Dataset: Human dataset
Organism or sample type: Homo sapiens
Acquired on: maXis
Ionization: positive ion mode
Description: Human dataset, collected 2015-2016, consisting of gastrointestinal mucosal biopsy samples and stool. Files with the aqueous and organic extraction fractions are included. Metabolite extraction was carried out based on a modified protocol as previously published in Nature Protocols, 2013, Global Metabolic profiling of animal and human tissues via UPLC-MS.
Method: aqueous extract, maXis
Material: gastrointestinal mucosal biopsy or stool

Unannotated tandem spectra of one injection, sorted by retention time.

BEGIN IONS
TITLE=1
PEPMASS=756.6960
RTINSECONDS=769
754.605 11
673.097 10
460.405 11
453.208 9
449.298 9
413.315 9
389.952 10
371.342 13
367.323 9
339.339 9
338.310 10
337.309 9
334.954 9
329.343 12
329.307 10
320.834 9
316.340 9
315.320 22
285.312 9
271.296 9
257.271 18
245.937 9
235.174 24
215.167 10
184.092 100
175.148 22
166.077 9
147.118 10
141.915 10
139.158 9
132.128 9
131.118 22
127.164 9
111.129 10
106.089 10
89.067 9
END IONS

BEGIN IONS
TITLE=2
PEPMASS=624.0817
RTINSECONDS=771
624.080 3
622.077 100
558.062 4
540.047 16
478.027 9
476.030 5
456.022 4
416.003 3
414.009 3
394.000 5
331.982 2
END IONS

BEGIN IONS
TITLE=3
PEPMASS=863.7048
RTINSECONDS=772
863.706 100
861.642 3
860.306 4
796.378 3
739.598 3
725.595 8
723.608 3
714.520 4
667.552 3
657.144 3
494.066 3
480.721 2
475.436 4
464.687 3
436.039 3
427.193 2
417.406 3
416.833 3
410.792 3
409.974 3
345.931 2
330.332 3
329.065 3
301.150 3
289.008 3
252.288 3
221.205 3
217.123 3
212.135 3
197.243 3
184.086 7
151.092 3
147.131 3
123.125 3
121.161 3
112.139 4
END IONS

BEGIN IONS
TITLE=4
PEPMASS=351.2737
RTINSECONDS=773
351.277 4
349.189 5
309.243 6
305.272 3
295.127 4
265.294 14
264.286 47
257.284 7
256.281 6
250.150 4
239.082 4
236.252 8
218.101 3
215.914 4
207.148 4
202.190 3
199.044 4
185.090 11
184.087 100
181.998 4
181.042 4
171.130 3
167.044 4
166.073 3
165.176 4
155.053 3
151.157 4
149.114 4
135.126 5
135.051 3
125.008 30
98.990 3
94.936 5
94.068 3
76.975 3
64.012 3
END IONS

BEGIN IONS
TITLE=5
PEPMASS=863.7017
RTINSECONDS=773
863.702 100
787.032 2
738.501 2
677.664 2
666.535 3
568.408 2
537.403 2
534.343 3
520.549 2
513.113 3
460.097 3
444.683 3
422.082 2
415.245 2
404.776 2
389.215 3
364.809 2
343.257 2
319.242 2
315.986 2
302.854 4
266.077 3
263.861 2
263.158 3
251.850 2
249.120 3
241.279 2
238.155 3
222.147 2
216.115 2
184.895 2
184.088 3
173.128 2
166.802 2
133.096 2
131.081 3
END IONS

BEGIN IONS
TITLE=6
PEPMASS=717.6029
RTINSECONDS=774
717.600 83
580.545 5
539.540 4
538.548 9
537.550 4
536.538 11
520.626 4
520.538 10
519.536 5
518.527 22
507.523 8
506.524 10
447.350 5
363.203 4
327.262 7
313.230 5
299.140 5
291.116 5
283.300 5
282.296 11
273.283 6
265.293 7
264.287 100
263.162 5
252.285 19
252.167 6
217.934 4
195.140 4
186.918 4
184.115 8
184.087 39
179.159 4
169.165 4
121.110 5
109.108 4
98.996 6
END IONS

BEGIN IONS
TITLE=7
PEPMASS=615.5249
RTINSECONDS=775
615.522 100
613.506 6
561.521 5
558.217 7
558.056 8
557.213 5
535.462 5
481.311 5
477.169 6
473.169 5
450.656 5
449.669 5
435.025 5
416.012 6
406.298 5
403.219 6
400.978 5
374.710 5
353.977 5
351.222 5
339.272 7
336.898 6
329.965 6
321.278 6
294.173 6
266.851 6
266.004 5
233.141 5
219.154 6
190.920 5
189.146 6
184.091 8
169.140 7
147.123 5
141.081 5
133.049 7
END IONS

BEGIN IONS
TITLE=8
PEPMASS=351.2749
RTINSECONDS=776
311.076 6
310.095 8
309.238 18
294.295 6
288.259 8
265.290 27
264.288 70
263.287 5
262.929 7
256.284 5
243.225 6
230.150 5
203.194 6
203.162 6
201.878 6
196.843 6
186.095 6
185.115 8
185.087 17
184.086 100
179.063 7
171.004 7
166.082 11
137.147 9
137.103 7
137.017 6
127.115 6
127.012 8
126.015 7
125.008 29
109.111 6
104.121 9
98.992 11
96.087 5
95.091 6
91.056 6
END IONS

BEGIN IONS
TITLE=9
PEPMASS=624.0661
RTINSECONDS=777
624.065 4
622.062 100
558.047 5
541.037 2
540.033 21
478.015 7
476.018 4
456.011 5
415.996 4
414.000 3
393.990 5
331.976 4
END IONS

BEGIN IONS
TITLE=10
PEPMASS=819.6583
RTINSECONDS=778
819.660 100
816.703 4
815.695 5
801.001 6
761.056 4
634.626 9
633.628 5
542.231 4
521.361 6
480.340 7
437.246 5
433.381 4
376.943 5
374.350 4
343.241 5
304.020 4
285.326 4
284.012 5
280.985 5
279.989 4
271.713 5
266.271 5
264.271 5
259.218 4
233.093 4
185.095 7
184.084 22
182.906 5
177.121 5
164.929 4
156.028 5
138.145 5
138.089 5
131.987 4
121.113 5
116.063 4
END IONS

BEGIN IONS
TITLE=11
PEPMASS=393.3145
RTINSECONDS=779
393.309 11
391.339 4
355.266 4
308.815 3
301.295 4
287.190 3
240.043 4
232.799 4
224.125 3
209.148 3
204.059 4
199.007 4
187.062 3
187.019 4
186.934 7
186.022 4
185.992 4
185.009 6
184.089 5
171.003 6
167.041 13
155.092 4
153.029 3
153.007 3
151.034 4
150.036 7
149.030 100
139.017 3
137.137 3
126.975 4
121.041 4
116.973 3
115.966 3
112.994 3
109.112 4
58.983 4
END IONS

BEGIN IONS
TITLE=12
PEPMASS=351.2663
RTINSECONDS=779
314.031 8
309.255 7
306.277 6
305.245 8
278.187 7
265.291 7
264.333 7
264.280 65
264.239 6
256.280 8
220.893 7
198.969 6
198.229 9
189.150 11
187.155 7
186.209 6
186.101 7
185.085 11
184.082 100
184.030 8
172.186 6
166.073 8
149.137 9
148.974 8
144.092 9
141.170 8
125.050 7
125.006 50
123.090 10
123.049 8
121.074 7
117.969 8
115.862 10
111.079 7
98.987 8
91.054 8
END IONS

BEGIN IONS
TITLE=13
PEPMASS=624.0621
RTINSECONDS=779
624.061 3
622.058 100
558.044 5
541.031 2
540.030 17
478.011 9
476.014 4
456.009 4
393.987 4
331.969 2
END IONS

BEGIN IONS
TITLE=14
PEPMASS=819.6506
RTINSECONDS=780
819.652 100
815.991 5
815.685 4
803.059 4
740.359 4
689.810 5
655.702 4
635.645 4
633.607 5
631.597 5
570.595 4
522.591 4
490.302 4
469.195 6
441.120 5
428.388 4
426.369 4
426.157 4
413.294 4
413.271 6
371.280 4
364.209 4
348.799 4
303.840 5
302.193 6
301.192 4
271.032 5
265.258 5
258.258 5
257.264 4
184.080 8
175.913 4
171.009 5
146.144 4
135.107 4
133.107 4
END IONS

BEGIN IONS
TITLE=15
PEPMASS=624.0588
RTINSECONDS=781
624.059 3
622.056 100
558.039 5
540.028 17
478.009 5
476.012 4
456.003 3
415.990 3
393.990 4
END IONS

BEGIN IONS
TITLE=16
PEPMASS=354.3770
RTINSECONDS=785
354.378 66
346.842 5
340.368 5
339.079 5
337.309 5
310.306 5
291.068 5
285.303 8
284.299 20
265.278 8
264.271 23
256.263 9
210.883 5
195.916 6
190.907 7
187.108 6
187.029 7
186.078 5
185.079 12
184.076 100
184.025 6
181.000 5
170.981 5
170.163 5
163.160 6
159.116 9
158.154 5
155.003 5
145.058 7
133.108 6
129.077 5
126.010 6
125.001 14
116.107 5
107.086 5
95.084 7
END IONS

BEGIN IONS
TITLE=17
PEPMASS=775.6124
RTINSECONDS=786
775.613 100
749.222 7
695.277 6
643.296 8
565.295 7
475.223 7
448.867 7
420.849 7
404.796 8
404.388 6
402.312 7
385.198 6
385.163 8
382.359 6
381.348 7
365.844 8
361.333 10
343.159 8
339.292 7
335.859 6
307.004 7
303.018 6
302.247 6
284.005 7
265.276 7
264.276 7
246.850 7
223.061 7
212.962 7
191.107 6
185.081 7
184.079 44
169.029 6
155.178 7
149.033 7
120.097 8
END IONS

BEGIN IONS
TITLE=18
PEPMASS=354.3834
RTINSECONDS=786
354.384 58
315.109 4
312.900 5
311.243 5
311.212 5
298.358 5
287.250 6
284.303 16
271.208 6
266.292 5
265.277 9
264.278 26
263.260 4
256.270 7
213.119 5
198.226 5
185.081 9
184.079 100
183.930 5
182.031 5
173.161 6
172.121 8
167.143 6
167.073 5
161.138 5
158.017 6
149.135 5
135.119 6
130.124 5
126.012 5
125.104 5
125.004 19
115.963 5
107.090 5
102.093 5
98.987 9
END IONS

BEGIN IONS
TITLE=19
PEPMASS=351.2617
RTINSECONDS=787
323.659 8
317.286 8
314.224 8
304.251 8
285.331 11
284.315 20
265.273 17
264.791 9
264.278 43
256.276 12
253.107 8
253.041 13
252.270 10
236.147 8
231.158 9
223.091 10
215.882 10
214.951 9
213.172 9
212.875 8
204.099 10
201.182 8
200.207 9
190.915 7
187.150 11
184.079 100
182.160 9
181.078 8
172.118 11
156.056 13
147.115 9
125.004 20
123.115 8
121.073 8
116.055 7
111.109 8
END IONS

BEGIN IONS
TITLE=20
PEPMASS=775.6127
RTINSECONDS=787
775.611 100
762.969 10
716.821 10
654.593 8
648.181 9
592.701 10
521.284 9
512.360 9
510.741 9
505.378 10
479.344 10
445.185 11
425.211 8
424.065 12
414.285 8
402.727 9
400.035 8
392.249 9
389.266 8
389.200 9
383.165 10
361.281 8
359.281 8
357.129 8
339.296 8
331.310 10
330.313 8
311.261 9
280.984 8
265.260 11
194.123 9
185.085 8
184.079 54
169.063 11
166.073 8
98.992 9
END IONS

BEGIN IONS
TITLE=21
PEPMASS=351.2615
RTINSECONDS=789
349.239 10
333.318 10
309.223 12
306.266 9
288.248 8
284.300 10
283.211 9
269.248 11
269.225 9
266.301 10
265.282 11
264.274 34
251.137 9
247.262 8
247.150 10
231.182 9
210.239 8
209.156 10
201.165 10
185.085 8
184.078 100
181.962 8
180.007 10
166.075 9
160.908 9
159.003 9
158.159 8
154.022 9
142.085 8
128.150 11
126.004 10
125.003 25
121.103 9
109.100 15
102.884 10
98.985 10
END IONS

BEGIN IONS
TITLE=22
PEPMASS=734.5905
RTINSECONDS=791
734.595 5
732.578 15
731.757 3
731.581 20
672.658 5
646.031 3
597.496 4
593.581 3
578.224 3
572.526 3
497.291 3
421.812 3
385.290 3
376.177 3
373.334 2
367.690 4
367.088 2
352.729 3
345.320 3
340.307 4
290.876 3
289.305 3
264.271 3
250.068 3
219.212 3
186.085 4
185.084 12
184.123 5
184.080 100
165.170 3
164.929 4
162.904 3
125.004 5
98.986 3
96.094 3
70.061 3
END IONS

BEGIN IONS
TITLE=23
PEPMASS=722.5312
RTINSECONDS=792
569.348 15
482.303 15
364.269 34
360.273 44
359.268 100
331.205 18
328.276 19
284.308 16
267.300 16
267.227 17
266.292 18
257.098 18
247.212 15
231.285 19
227.878 19
205.162 17
201.174 22
197.127 16
186.085 20
185.140 16
184.079 90
177.122 16
171.108 18
170.124 17
164.157 15
163.114 17
159.841 15
149.098 15
135.116 15
135.091 19
133.107 18
129.061 21
128.067 17
117.073 22
107.090 15
91.055 15
END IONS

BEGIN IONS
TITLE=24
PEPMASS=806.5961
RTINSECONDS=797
804.613 4
747.509 5
745.519 6
621.497 5
561.079 3
522.529 4
502.598 5
502.344 6
467.692 4
457.134 4
453.084 3
440.738 4
436.770 4
427.161 3
396.790 3
383.356 3
337.308 4
319.169 4
298.280 4
284.010 6
282.282 3
266.999 4
265.997 11
257.273 4
217.099 4
186.086 4
185.080 13
184.118 8
184.081 100
182.037 4
175.136 3
158.923 3
146.985 7
135.129 4
125.002 8
109.105 3
END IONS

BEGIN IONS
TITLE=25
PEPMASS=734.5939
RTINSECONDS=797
734.600 3
732.594 19
731.849 3
731.584 10
696.035 3
689.999 3
660.389 3
652.510 3
647.427 3
550.372 3
473.037 4
437.182 3
423.206 3
420.324 3
370.371 3
321.261 3
309.292 3
307.269 3
295.334 4
291.036 4
282.272 3
269.176 3
253.208 3
186.085 4
185.084 8
184.079 100
165.098 3
164.010 3
138.914 3
136.937 3
133.080 4
125.002 3
113.083 3
111.120 4
104.109 4
86.053 4
END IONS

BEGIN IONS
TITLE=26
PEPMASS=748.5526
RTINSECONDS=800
745.581 15
607.525 11
605.575 14
567.568 23
566.570 17
511.306 10
508.297 12
441.342 9
438.321 11
390.288 12
387.298 19
386.292 41
385.349 9
385.288 92
364.273 19
362.291 10
359.269 20
339.296 12
318.308 13
314.208 9
279.279 32
266.293 21
264.276 12
202.171 10
184.081 100
161.102 14
147.086 10
145.107 18
135.122 18
132.099 11
131.087 24
125.009 14
121.104 17
111.126 9
107.088 11
105.071 12
END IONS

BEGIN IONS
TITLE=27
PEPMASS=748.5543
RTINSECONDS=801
745.608 6
609.524 8
608.529 6
605.572 11
508.958 8
386.289 29
385.288 100
364.275 23
359.267 12
355.308 6
305.296 7
300.227 6
280.284 7
279.277 15
266.295 12
225.168 9
199.119 7
185.085 8
184.945 6
184.081 82
173.133 8
172.131 6
164.092 6
159.125 13
157.108 6
155.090 11
147.120 9
135.123 9
133.108 10
121.103 7
119.088 10
117.074 9
109.111 6
97.067 6
95.089 12
91.058 6
END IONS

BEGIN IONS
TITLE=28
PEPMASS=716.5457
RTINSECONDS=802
702.454 5
628.478 5
582.470 5
579.547 8
577.524 19
576.525 33
575.524 100
572.529 5
519.519 5
478.303 5
416.268 5
337.296 5
327.231 5
325.233 5
313.288 9
294.233 7
282.297 5
265.283 6
265.260 5
264.278 5
240.251 7
239.245 8
211.152 5
185.080 8
184.081 48
183.907 5
177.173 5
165.171 5
163.154 5
147.123 5
125.102 7
125.007 5
124.024 5
123.118 6
121.107 8
98.988 5
END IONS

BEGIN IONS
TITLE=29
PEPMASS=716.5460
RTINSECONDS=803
578.547 6
577.531 16
576.525 55
575.629 9
575.520 100
479.346 7
464.119 6
454.305 7
382.074 6
360.225 6
338.270 9
306.288 7
282.295 15
280.268 10
264.272 8
263.235 7
262.288 6
239.242 13
185.085 8
184.079 96
177.171 6
151.159 7
147.123 7
142.943 6
136.125 6
135.138 6
133.096 11
131.088 7
124.126 6
123.121 15
121.111 7
119.095 6
117.911 7
111.120 7
109.108 7
98.988 6
END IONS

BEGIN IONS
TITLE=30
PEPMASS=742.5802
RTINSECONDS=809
605.531 10
603.558 15
602.558 25
601.552 100
599.546 7
583.537 13
571.526 7
569.546 8
566.599 9
463.256 8
339.319 12
337.287 7
286.084 7
283.317 7
279.276 9
265.271 9
246.239 7
198.067 8
191.185 7
184.112 9
184.084 24
183.187 9
182.034 8
181.201 7
164.018 12
162.103 7
149.146 7
148.136 7
147.998 7
147.125 8
145.120 9
135.128 14
133.099 7
122.111 7
109.110 7
93.077 8
END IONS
